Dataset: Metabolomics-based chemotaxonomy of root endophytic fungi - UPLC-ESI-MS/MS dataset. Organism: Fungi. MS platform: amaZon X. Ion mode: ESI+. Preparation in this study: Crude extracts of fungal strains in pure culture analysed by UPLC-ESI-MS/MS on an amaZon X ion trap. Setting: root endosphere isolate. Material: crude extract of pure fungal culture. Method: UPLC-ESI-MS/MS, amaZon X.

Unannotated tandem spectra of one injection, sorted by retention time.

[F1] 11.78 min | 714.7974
"MZ","I(rel)"
"313.0560","4"
"333.9468","4"
"386.8897","4"
"401.0735","3"
"433.1035","15"
"434.0361","10"
"435.0662","6"
"601.3976","5"
"640.3371","34"
"640.4902","7"
"641.3323","23"
"666.3667","4"
"666.6794","3"
"667.2114","3"
"682.3472","4"
"695.1749","5"
"695.4299","4"
"696.2553","100"
"696.5411","28"
"697.3601","45"
"697.7884","3"
"698.5242","3"
"713.2323","4"

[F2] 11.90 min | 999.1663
"MZ","I(rel)"
"744.5418","4"
"768.4459","3"
"800.5496","5"
"801.5808","5"
"857.6580","16"
"858.5922","10"
"859.5543","4"
"867.5151","3"
"884.6071","5"
"885.6074","8"
"886.5895","5"
"899.5967","4"
"900.5161","4"
"913.6952","8"
"914.6879","5"
"955.8464","4"
"970.7330","100"
"971.6904","77"
"972.7100","20"
"980.7361","5"

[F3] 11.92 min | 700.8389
"MZ","I(rel)"
"282.1304","5"
"646.6359","3"
"664.5781","16"
"665.5528","7"
"682.6464","100"
"683.5825","49"
"684.6159","9"

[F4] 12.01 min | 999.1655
"MZ","I(rel)"
"574.3416","6"
"643.4224","3"
"687.4987","3"
"724.4656","4"
"744.4645","4"
"800.5214","5"
"801.5380","7"
"857.5930","15"
"858.5962","14"
"884.5491","5"
"885.5522","13"
"886.7265","5"
"899.5674","3"
"900.5277","4"
"913.6757","10"
"914.6736","7"
"915.5652","6"
"916.9921","3"
"952.5892","4"
"954.7077","4"
"970.7080","100"
"971.6942","97"
"972.6759","28"
"973.6681","4"
"980.7136","9"

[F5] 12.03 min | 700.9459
"MZ","I(rel)"
"282.1687","4"
"664.6477","14"
"665.6141","7"
"682.5793","100"
"683.5598","46"
"684.5438","10"

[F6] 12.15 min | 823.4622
"MZ","I(rel)"
"268.7718","14"
"393.0801","15"
"456.1050","16"
"508.3033","13"
"523.8342","18"
"526.2719","17"
"533.3673","14"
"554.2411","18"
"565.0851","13"
"619.8970","19"
"652.4938","14"
"740.7145","16"
"742.4003","20"
"751.2405","14"
"753.5845","16"
"759.2093","14"
"777.4313","15"
"778.7397","15"
"783.0228","21"
"787.5043","14"
"797.0351","22"
"802.4999","14"
"804.2150","37"
"804.5126","29"
"805.4531","62"
"806.4735","41"
"821.5005","100"
"821.7388","15"

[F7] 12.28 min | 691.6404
"MZ","I(rel)"
"268.8658","31"
"284.0809","64"
"317.1163","37"
"323.0229","42"
"391.2092","33"
"392.2094","56"
"396.9905","38"
"464.0537","28"
"528.1172","32"
"533.4128","29"
"548.3039","31"
"549.4254","30"
"550.4150","32"
"563.1543","100"
"571.2404","35"
"577.2173","30"
"578.0851","32"
"593.3975","32"
"608.1377","46"
"609.1351","57"
"647.0840","28"
"648.5045","47"
"661.1706","34"
"672.1570","31"
"672.4631","34"
"673.6423","36"
"674.4344","50"
"675.4038","55"

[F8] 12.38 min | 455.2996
"MZ","I(rel)"
"212.9582","16"
"301.0518","10"
"312.1790","34"
"313.2408","26"
"314.2405","44"
"315.1779","42"
"383.0223","100"
"384.9271","12"
"412.8976","18"
"424.9579","13"
"435.0532","46"
"437.1153","46"
"443.3027","17"
"453.2570","13"

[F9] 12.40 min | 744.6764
"MZ","I(rel)"
"355.0442","9"
"447.1423","10"
"455.0511","8"
"461.0131","28"
"463.0984","36"
"464.1652","10"
"465.0576","10"
"488.9129","10"
"489.1984","47"
"515.2448","7"
"573.3381","13"
"601.4168","14"
"603.4598","100"
"604.5055","29"
"661.1274","10"
"663.3483","29"
"664.4088","25"
"681.6078","8"
"683.4174","9"
"697.4137","8"
"698.3385","9"
"699.2839","10"
"704.0237","8"
"724.5006","16"
"725.3991","31"
"726.4170","10"
"727.5189","30"
"728.3666","9"

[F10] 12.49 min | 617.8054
"MZ","I(rel)"
"266.9595","13"
"312.0479","34"
"313.2060","26"
"329.9663","12"
"333.9192","19"
"334.9905","16"
"335.9656","100"
"337.0558","27"
"361.1336","13"
"361.9336","28"
"379.1781","17"
"416.9904","13"
"467.6790","14"
"503.9904","14"
"535.0759","25"
"537.1793","28"
"550.1164","13"
"554.4175","16"
"557.2692","16"
"571.3660","12"
"573.3555","29"
"581.4282","18"
"598.3180","30"
"599.4631","19"
"599.9917","14"
"600.9797","15"
"601.2428","40"
"602.6976","15"

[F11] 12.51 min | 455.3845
"MZ","I(rel)"
"255.1421","6"
"311.2087","9"
"316.9505","100"
"366.2083","22"
"409.9850","7"
"410.9581","20"
"453.3649","14"

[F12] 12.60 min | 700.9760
"MZ","I(rel)"
"282.1376","4"
"646.6364","3"
"664.6058","18"
"665.6432","7"
"682.6121","100"
"683.5754","53"
"684.5291","8"

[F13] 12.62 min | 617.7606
"MZ","I(rel)"
"240.9281","42"
"312.2551","74"
"321.9907","42"
"323.1395","52"
"333.1407","34"
"335.9844","68"
"336.9381","40"
"361.9601","36"
"363.0468","45"
"383.8656","42"
"451.8970","86"
"460.1160","34"
"473.1858","40"
"475.0847","43"
"484.0854","40"
"485.1998","50"
"489.0856","70"
"491.0359","100"
"513.2407","38"
"529.3048","34"
"534.0608","78"
"535.3438","53"
"536.0804","37"
"537.3194","36"
"554.1899","46"
"558.1781","44"
"601.0541","36"
"601.2903","77"

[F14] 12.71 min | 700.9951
"MZ","I(rel)"
"282.1248","4"
"646.6177","5"
"664.5858","16"
"665.5611","7"
"682.6273","100"
"683.5880","55"
"684.5583","10"

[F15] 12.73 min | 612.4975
"MZ","I(rel)"
"238.8245","4"
"255.0893","91"
"256.0255","19"
"282.1144","5"
"283.1065","100"
"284.1497","15"
"291.0218","4"
"308.9595","5"
"311.1884","6"
"316.0540","7"
"354.0857","11"
"354.9281","5"
"378.0850","7"
"403.1154","6"
"449.9920","10"
"451.2100","6"
"460.3343","6"
"482.8662","15"
"497.1131","6"
"526.9606","4"
"531.2411","4"
"565.2726","9"
"567.2603","7"
"575.6475","5"
"593.2361","5"
"594.6685","8"
"595.1948","11"
"596.4488","5"

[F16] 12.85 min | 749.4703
"MZ","I(rel)"
"313.1964","15"
"341.1524","23"
"407.1163","34"
"463.1846","20"
"465.1015","12"
"472.1469","10"
"481.1607","26"
"491.2575","16"
"492.2111","13"
"516.3287","11"
"567.2582","13"
"567.7000","44"
"567.8877","12"
"568.2386","100"
"568.7717","64"
"569.1364","19"
"569.3616","11"
"570.2445","10"
"570.7889","15"
"619.2303","12"
"675.3926","12"
"705.4251","18"
"729.5601","26"
"731.6977","13"
"732.3598","18"
"733.3795","12"
"733.6110","11"
"747.4611","45"

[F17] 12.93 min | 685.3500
"MZ","I(rel)"
"282.1633","5"
"648.6276","9"
"666.6351","100"
"667.5843","40"
"668.6469","12"

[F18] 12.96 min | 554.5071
"MZ","I(rel)"
"236.0218","7"
"270.1516","55"
"271.1282","13"
"272.1161","11"
"282.3030","10"
"283.0932","44"
"283.2865","16"
"288.3346","6"
"298.2019","39"
"299.1544","8"
"311.1794","100"
"311.6923","6"
"312.1296","34"
"313.9111","12"
"327.0965","26"
"357.1570","13"
"385.1154","5"
"401.9281","6"
"414.8967","7"
"457.3031","6"
"491.2655","10"
"507.2199","46"
"507.6183","7"
"508.2256","51"
"509.2959","22"
"536.1655","7"
"537.0499","6"
"538.2646","18"

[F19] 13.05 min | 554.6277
"MZ","I(rel)"
"252.2096","10"
"268.0532","5"
"270.1557","53"
"271.2298","10"
"272.3362","12"
"283.0882","28"
"283.1955","9"
"284.1973","14"
"288.0849","11"
"298.1226","14"
"299.1182","5"
"311.1803","100"
"312.3342","13"
"314.1136","4"
"378.2094","8"
"391.0524","4"
"396.1781","16"
"475.1179","5"
"508.1166","4"
"508.3702","7"
"509.2804","8"
"514.9592","8"
"533.2409","8"
"537.3662","8"

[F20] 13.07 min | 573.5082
"MZ","I(rel)"
"191.0843","17"
"233.8654","20"
"255.0843","20"
"268.9903","11"
"283.0160","28"
"283.9935","26"
"284.2164","29"
"292.9893","12"
"296.2721","16"
"311.1204","91"
"312.1065","100"
"312.9997","33"
"313.1657","10"
"314.0841","22"
"362.0532","10"
"389.2715","16"
"404.1779","14"
"457.0675","13"
"475.3655","13"
"477.2402","18"
"484.0221","18"
"508.3645","9"
"527.0538","19"
"531.4283","28"
"554.2399","11"
"554.5267","14"
"555.9335","21"
"556.4010","17"

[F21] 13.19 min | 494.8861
"MZ","I(rel)"
"176.8659","38"
"242.0825","7"
"255.0531","36"
"270.0888","100"
"282.8944","19"
"328.0533","21"
"366.9907","18"
"369.2714","20"
"407.3029","17"
"446.1140","11"
"447.0530","70"
"463.1771","8"
"478.1161","17"

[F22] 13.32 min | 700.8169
"MZ","I(rel)"
"356.9709","3"
"646.5676","8"
"647.5000","5"
"654.2462","4"
"664.4841","13"
"664.6518","3"
"665.5281","9"
"666.5588","5"
"682.5897","100"
"683.5444","37"
"684.5604","8"

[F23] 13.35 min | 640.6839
"MZ","I(rel)"
"210.0218","21"
"220.9909","30"
"227.2088","19"
"283.0421","100"
"284.0522","43"
"311.1414","39"
"312.0186","50"
"338.8971","19"
"354.0536","26"
"386.0220","34"
"386.9597","30"
"396.0533","25"
"423.1287","35"
"478.0219","41"
"497.3342","19"
"513.0433","18"
"530.1155","27"
"539.1157","21"
"559.0989","21"
"559.4219","34"
"593.8976","19"
"594.2793","96"
"607.2720","27"
"608.9905","50"
"621.0560","21"
"621.5599","34"
"622.7356","27"
"624.3317","32"

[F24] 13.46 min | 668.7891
"MZ","I(rel)"
"283.1369","88"
"284.0950","16"
"311.1152","100"
"312.1363","28"
"338.8030","4"
"408.3050","9"
"565.3691","4"
"631.4449","5"
"650.6502","5"
"652.2729","8"

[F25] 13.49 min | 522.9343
"MZ","I(rel)"
"145.0844","3"
"270.1573","60"
"271.2064","11"
"295.9596","5"
"296.2447","3"
"298.2374","100"
"299.0848","14"
"300.3342","3"
"473.9282","5"

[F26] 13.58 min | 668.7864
"MZ","I(rel)"
"254.9592","20"
"283.0443","51"
"284.1881","19"
"311.1025","100"
"311.9639","13"
"335.9598","15"
"341.0217","26"
"354.9281","21"
"356.7405","15"
"383.0218","17"
"458.1471","18"
"459.1155","16"
"471.0688","15"
"473.0850","11"
"499.0992","22"
"532.3343","14"
"547.1154","18"
"552.2097","18"
"579.3657","28"
"585.2584","31"
"605.1159","17"
"611.3342","29"
"631.3352","11"
"633.3689","20"
"649.2906","39"
"649.9593","13"
"650.5948","46"
"651.5173","18"

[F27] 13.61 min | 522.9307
"MZ","I(rel)"
"177.0214","10"
"238.9263","4"
"269.9330","15"
"270.2509","85"
"284.0529","6"
"298.1323","100"
"299.1607","31"
"310.0234","17"
"321.1052","6"
"384.3333","4"
"451.0683","10"
"503.2718","15"
"507.2093","21"
"521.3969","19"

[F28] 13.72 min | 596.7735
"MZ","I(rel)"
"176.8376","22"
"241.0530","23"
"271.2097","20"
"284.7719","39"
"311.1296","100"
"312.0907","26"
"314.9904","25"
"338.2411","26"
"370.9597","21"
"382.9424","84"
"404.1781","48"
"414.0537","22"
"487.1790","34"
"490.1785","37"
"495.0844","47"
"498.2404","19"
"509.1779","19"
"511.1161","43"
"523.3290","21"
"524.2377","22"
"529.1779","21"
"538.2092","20"
"549.0530","43"
"550.2354","49"
"550.5900","18"
"563.0535","26"
"578.8659","20"
"579.2421","27"

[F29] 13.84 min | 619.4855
"MZ","I(rel)"
"194.9605","15"
"214.8345","14"
"279.9932","20"
"299.0533","19"
"334.0217","15"
"335.0216","10"
"377.0056","14"
"385.0838","10"
"404.1780","10"
"430.1478","29"
"437.8970","20"
"446.3341","10"
"489.2523","12"
"520.1467","15"
"529.1467","15"
"536.8761","54"
"537.1644","40"
"538.2384","37"
"539.2075","42"
"572.4594","10"
"575.2590","40"
"583.3347","11"
"600.5673","20"
"602.8350","16"
"603.2716","11"
"604.1779","10"
"617.2933","100"
"617.5488","21"

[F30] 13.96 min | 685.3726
"MZ","I(rel)"
"282.1319","3"
"283.1191","3"
"385.1261","5"
"513.2136","4"
"640.3259","5"
"648.4978","7"
"648.6629","4"
"649.4088","3"
"666.6180","100"
"667.4950","63"
"667.6896","9"
"668.4769","21"
"683.4283","6"

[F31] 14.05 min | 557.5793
"MZ","I(rel)"
"244.8927","7"
"257.0843","29"
"274.9272","15"
"303.9600","26"
"305.0202","16"
"370.9703","5"
"371.9904","70"
"459.2097","61"
"475.1764","19"
"489.1112","13"
"501.2315","79"
"502.2406","59"
"516.2717","95"
"529.2722","33"
"533.5869","43"
"538.4039","36"
"538.8360","54"
"539.2070","17"
"540.1832","100"

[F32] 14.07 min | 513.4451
"MZ","I(rel)"
"226.9589","24"
"228.9840","49"
"240.2099","45"
"244.2097","51"
"251.1152","22"
"254.0177","9"
"256.9293","44"
"258.9904","40"
"272.0536","48"
"283.0533","20"
"284.0490","6"
"284.2739","48"
"288.1783","27"
"311.0845","33"
"327.1466","41"
"342.2049","8"
"393.1779","56"
"431.0819","12"
"467.1349","3"
"469.3028","77"
"494.0433","100"
"511.2422","14"

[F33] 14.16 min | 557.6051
"MZ","I(rel)"
"188.9281","48"
"218.0763","50"
"232.2090","62"
"272.1111","10"
"283.0529","41"
"284.0845","83"
"297.2708","28"
"324.0841","70"
"326.9897","20"
"331.1149","14"
"356.9167","5"
"370.9907","67"
"426.0829","17"
"431.2731","41"
"474.9280","15"
"477.0481","13"
"479.1465","81"
"515.1489","68"
"525.2706","24"
"541.3033","100"
"555.4601","28"

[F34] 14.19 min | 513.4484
"MZ","I(rel)"
"288.1157","93"
"289.0530","47"
"311.1423","12"
"312.2094","27"
"313.0843","100"
"341.3011","17"
"397.2365","14"
"445.9593","45"
"450.0528","45"
"471.0526","53"
"474.2722","42"
"483.3340","42"
"495.1672","4"

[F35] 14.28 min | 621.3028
"MZ","I(rel)"
"212.8652","5"
"267.0947","5"
"327.0839","7"
"349.1152","13"
"350.0530","7"
"366.9855","8"
"411.1154","6"
"439.1785","9"
"490.1473","6"
"504.3651","7"
"521.5219","12"
"532.8027","14"
"536.7723","5"
"537.1921","14"
"537.3253","5"
"537.8706","6"
"538.2777","56"
"538.9625","12"
"539.2369","100"
"540.1604","18"
"554.2719","24"
"577.3344","10"
"587.4601","13"
"601.1782","12"
"602.5210","6"
"603.2657","22"
"604.1044","13"
"619.3730","70"

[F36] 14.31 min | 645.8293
"MZ","I(rel)"
"272.7714","47"
"286.9911","70"
"333.1887","58"
"335.0019","42"
"368.0534","48"
"388.9712","100"
"390.9610","30"
"396.9921","24"
"459.0161","32"
"462.0844","39"
"475.2626","36"
"481.1467","24"
"489.1905","50"
"490.1470","25"
"500.1866","60"
"527.1718","54"
"551.0007","40"
"563.1389","39"
"565.2533","75"
"573.4906","29"
"582.4029","40"
"587.2529","46"
"601.3338","54"
"617.2408","30"
"627.3010","27"
"628.3082","83"
"628.6549","27"
"644.2090","41"

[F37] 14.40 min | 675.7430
"MZ","I(rel)"
"237.0851","7"
"284.9636","11"
"287.0521","13"
"323.1156","6"
"335.8572","8"
"354.1109","9"
"377.1469","9"
"388.9287","90"
"389.9482","18"
"392.0533","7"
"418.9594","52"
"419.9797","15"
"541.2117","100"
"542.1708","23"
"555.3174","13"
"564.2231","8"
"593.2863","13"
"612.2408","10"
"613.3342","6"
"619.2464","12"
"628.4290","14"
"642.1782","6"
"645.3253","11"
"649.3343","10"
"657.3011","24"
"658.4109","14"
"659.3034","12"
"659.6836","9"

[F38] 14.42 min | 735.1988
"MZ","I(rel)"
"385.1454","21"
"386.1266","8"
"501.2042","67"
"502.2243","22"
"503.1496","9"
"515.1464","4"
"517.3033","5"
"518.2936","5"
"519.1836","64"
"520.2023","22"
"521.2386","4"
"533.1142","5"
"635.3242","4"
"653.3219","100"
"654.2922","37"
"655.2727","7"
"731.4925","7"
"733.4780","8"

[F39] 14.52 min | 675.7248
"MZ","I(rel)"
"203.8971","39"
"286.8969","23"
"368.1464","16"
"388.8971","30"
"393.1098","45"
"418.1156","19"
"436.8968","42"
"450.2095","22"
"475.0217","27"
"476.2091","22"
"502.3109","15"
"539.2406","30"
"541.0762","53"
"545.5529","31"
"563.1710","20"
"585.3965","15"
"587.1154","28"
"592.0222","17"
"593.2094","50"
"594.7129","17"
"619.1945","53"
"620.1385","46"
"630.3944","100"
"630.7347","15"
"632.7106","28"
"657.2198","46"
"658.4016","59"
"659.3364","18"

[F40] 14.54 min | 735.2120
"MZ","I(rel)"
"210.0217","9"
"228.0515","13"
"277.0244","8"
"371.1158","9"
"385.8975","9"
"389.1155","13"
"428.0533","9"
"447.0532","9"
"500.3655","7"
"502.3262","7"
"519.0216","7"
"603.3706","6"
"615.3964","8"
"635.1781","13"
"649.1188","9"
"653.1489","17"
"653.3297","8"
"654.2891","100"
"655.2407","9"
"661.2718","11"
"673.6113","6"
"675.2358","22"
"698.5844","8"
"701.2404","9"
"716.0544","7"
"719.4911","7"
"733.4514","35"
"733.6844","10"

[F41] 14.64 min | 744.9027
"MZ","I(rel)"
"607.3362","10"
"608.3459","4"
"663.3779","100"
"664.3522","40"
"665.3399","8"
"675.3615","6"

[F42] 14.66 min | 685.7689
"MZ","I(rel)"
"280.8971","24"
"301.1164","31"
"340.8727","31"
"370.8656","32"
"434.1222","53"
"448.0529","23"
"463.9283","32"
"483.0534","20"
"486.8348","27"
"515.1178","78"
"515.4288","26"
"603.2484","31"
"604.2706","33"
"607.4597","30"
"618.3399","21"
"623.9283","35"
"640.3033","63"
"641.1785","28"
"648.3666","22"
"653.3157","56"
"654.2778","33"
"666.5258","100"
"666.8475","28"
"667.5920","71"
"668.3057","21"
"669.2335","51"
"669.4092","19"
"683.4272","50"

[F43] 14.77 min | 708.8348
"MZ","I(rel)"
"551.2401","4"
"607.3083","27"
"608.3104","17"
"663.3778","100"
"664.3412","35"
"665.3465","4"

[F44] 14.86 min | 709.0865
"MZ","I(rel)"
"607.2852","25"
"608.2992","12"
"663.3867","100"
"664.3577","44"
"665.3520","9"

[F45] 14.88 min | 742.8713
"MZ","I(rel)"
"607.3137","14"
"608.3278","7"
"663.3400","100"
"664.3779","35"

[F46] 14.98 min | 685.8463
"MZ","I(rel)"
"223.0520","13"
"282.3344","39"
"282.7230","34"
"331.0536","100"
"370.9593","35"
"396.7390","10"
"405.0538","87"
"428.2385","13"
"429.1494","19"
"460.2407","33"
"499.0528","36"
"513.1522","40"
"534.3342","28"
"573.3085","22"
"578.4906","41"
"598.1801","18"
"602.0845","70"
"603.2723","40"
"604.2712","13"
"605.1468","58"
"605.4366","36"
"627.5520","9"
"640.2731","13"
"641.3661","28"
"642.1763","14"
"650.5251","30"
"651.2711","13"
"668.5845","12"

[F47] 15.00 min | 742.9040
"MZ","I(rel)"
"272.9003","4"
"607.2726","15"
"608.2736","8"
"663.3657","100"
"664.3450","40"
"665.4844","3"

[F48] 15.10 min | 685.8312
"MZ","I(rel)"
"315.9591","21"
"328.1157","28"
"366.8650","20"
"371.0519","12"
"375.9283","28"
"385.0222","29"
"417.1470","66"
"418.1787","33"
"427.8689","29"
"429.1465","29"
"430.9903","19"
"447.0532","37"
"533.3347","33"
"535.2408","45"
"543.2097","19"
"557.1780","44"
"619.4594","16"
"622.4918","33"
"627.2721","100"
"630.8970","20"
"639.0841","27"
"640.1780","24"
"641.3269","69"
"648.2715","20"
"656.6470","28"
"666.5810","45"
"667.6030","35"
"668.3432","43"

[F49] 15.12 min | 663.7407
"MZ","I(rel)"
"229.0215","3"
"380.9921","5"
"495.1703","22"
"496.0768","13"
"520.1156","5"
"530.2097","6"
"543.3969","5"
"549.1743","10"
"550.3031","5"
"551.1759","75"
"552.2172","23"
"552.6871","4"
"553.2737","6"
"565.4909","4"
"582.2729","4"
"600.4214","5"
"607.2324","100"
"608.2113","19"
"609.4744","9"
"616.1159","4"
"616.3056","6"
"644.3657","3"
"644.5894","3"
"647.3648","5"

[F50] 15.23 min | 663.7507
"MZ","I(rel)"
"217.0854","3"
"335.9807","6"
"353.0530","4"
"366.8658","3"
"374.9904","3"
"380.1797","3"
"406.0381","4"
"408.1472","5"
"435.1157","6"
"444.3032","4"
"494.9810","8"
"495.1671","8"
"496.0928","13"
"497.0620","6"
"543.1630","7"
"547.1157","3"
"549.1263","13"
"551.1650","80"
"551.6124","6"
"552.1479","7"
"552.3754","10"
"553.1708","11"
"581.3850","6"
"606.7202","9"
"607.2476","100"
"608.2184","30"
"617.3350","9"

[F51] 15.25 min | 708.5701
"MZ","I(rel)"
"607.2926","26"
"608.2540","14"
"663.3671","100"
"664.3741","40"
"665.3726","3"
